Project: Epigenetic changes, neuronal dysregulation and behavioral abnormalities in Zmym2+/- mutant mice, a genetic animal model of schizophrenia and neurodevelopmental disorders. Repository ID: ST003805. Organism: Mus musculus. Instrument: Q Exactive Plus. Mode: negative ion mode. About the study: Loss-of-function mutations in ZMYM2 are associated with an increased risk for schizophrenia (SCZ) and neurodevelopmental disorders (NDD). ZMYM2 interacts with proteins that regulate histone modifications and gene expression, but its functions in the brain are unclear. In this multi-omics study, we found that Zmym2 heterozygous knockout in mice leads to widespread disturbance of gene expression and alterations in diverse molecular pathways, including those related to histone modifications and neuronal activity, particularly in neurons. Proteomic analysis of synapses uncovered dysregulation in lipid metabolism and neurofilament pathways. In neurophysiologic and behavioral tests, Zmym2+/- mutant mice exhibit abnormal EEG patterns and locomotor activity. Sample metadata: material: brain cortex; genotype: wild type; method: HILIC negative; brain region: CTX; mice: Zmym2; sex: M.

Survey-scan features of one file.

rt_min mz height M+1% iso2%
9.57 140.986 1.3e5 - -
9.58 94.981 1.4e6 - -
9.58 78.959 3.7e5 - -
9.59 96.960 1.7e5 - -
9.59 121.030 1.7e5 - -
9.59 130.087 1.5e5 - -
9.60 78.959 3.1e5 - -
9.62 96.970 2.6e5 - -
9.62 136.937 1.9e5 - -
9.62 122.976 5.4e5 - -
9.63 96.960 1.8e5 - -
9.63 76.970 1.3e6 - -
9.63 78.959 3.4e5 - -
9.63 136.937 1.7e5 - -
9.63 140.986 1.2e5 - -
9.64 96.970 2.4e5 - -
9.65 122.976 5.2e5 - -
9.65 96.977 1.6e5 - -
9.65 130.087 1.6e5 - -
9.66 122.976 5.1e5 - -
9.67 121.030 1.6e5 - -
9.69 76.970 1.4e6 - -
9.69 136.937 1.8e5 - -
9.69 286.057 1.5e5 - -
9.70 96.960 1.9e5 - -
9.70 140.986 1.2e5 - -
9.70 78.959 3.4e5 - -
9.71 76.970 1.3e6 - -
9.71 399.011 2.6e5 13 -
9.72 130.087 1.5e5 - -
9.73 122.976 5.4e5 - -
9.73 96.970 3.3e5 - -
9.73 96.976 1.8e5 - -
9.73 78.959 3.3e5 - -
9.74 130.087 1.7e5 - -
9.74 155.002 1.3e5 - -
9.74 369.000 3.5e5 10 -
9.74 121.030 1.8e5 - -
9.76 76.970 1.3e6 - -
9.76 96.976 1.9e5 - -
9.77 79.957 1.1e5 - -
9.77 96.960 2.1e5 - -
9.77 140.986 1.5e5 - -
9.78 136.937 1.9e5 - -
9.79 76.970 1.2e6 - -
9.79 122.976 5.2e5 4 -
9.79 88.988 3.5e5 - -
9.79 73.030 2.9e5 - -
9.79 241.012 1.1e5 - -
9.80 320.063 1.3e6 13 3
9.80 96.970 3.7e5 - -
9.80 128.035 1.7e5 - -
9.80 376.945 2.0e5 10 9
9.81 78.959 3.5e5 - -
9.81 284.042 1.8e5 - -
9.81 360.971 1.7e5 - -
9.81 216.052 1.6e5 - -
9.82 110.025 2.3e5 6 -
9.82 96.977 1.5e5 - -
9.83 96.960 1.9e5 - -
9.83 76.970 1.5e6 - -
9.84 172.951 1.4e5 - -
9.84 136.937 1.6e5 - -
9.84 130.087 1.8e5 - -
9.86 122.976 5.4e5 - -
9.87 78.959 3.4e5 - -
9.87 136.937 1.9e5 - -
9.89 78.959 2.9e5 - -
9.89 96.970 2.4e5 - -
9.89 96.960 1.9e5 - -
9.89 140.986 1.7e5 - -
9.89 122.976 5.2e5 - -
9.90 89.024 1.1e6 - -
9.91 96.960 2.0e5 - -
9.92 96.976 1.8e5 - -
9.93 76.970 1.3e6 - -
9.93 136.937 1.9e5 - -
9.94 96.970 2.1e5 8 -
9.94 154.941 1.3e5 - -
9.94 96.976 1.8e5 - -
9.94 130.087 1.6e5 - -
9.95 122.976 5.5e5 - -
9.95 306.077 1.6e5 - -
9.97 140.986 1.4e5 - -
9.97 96.970 2.1e5 - -
9.98 76.970 1.4e6 - -
9.99 96.960 2.2e5 - -
10.00 76.970 1.4e6 - -
10.00 96.970 2.1e5 - -
10.01 140.986 1.6e5 - -
10.02 154.942 1.2e5 - -
10.05 76.970 1.2e6 - -
10.05 136.937 2.0e5 - -
10.05 96.960 2.1e5 - -
10.05 154.942 1.2e5 - -
10.06 96.970 2.1e5 - -
10.06 130.087 1.5e5 - -
10.06 172.951 1.5e5 - -
10.06 78.959 2.6e5 - -
10.07 94.981 1.4e6 - -
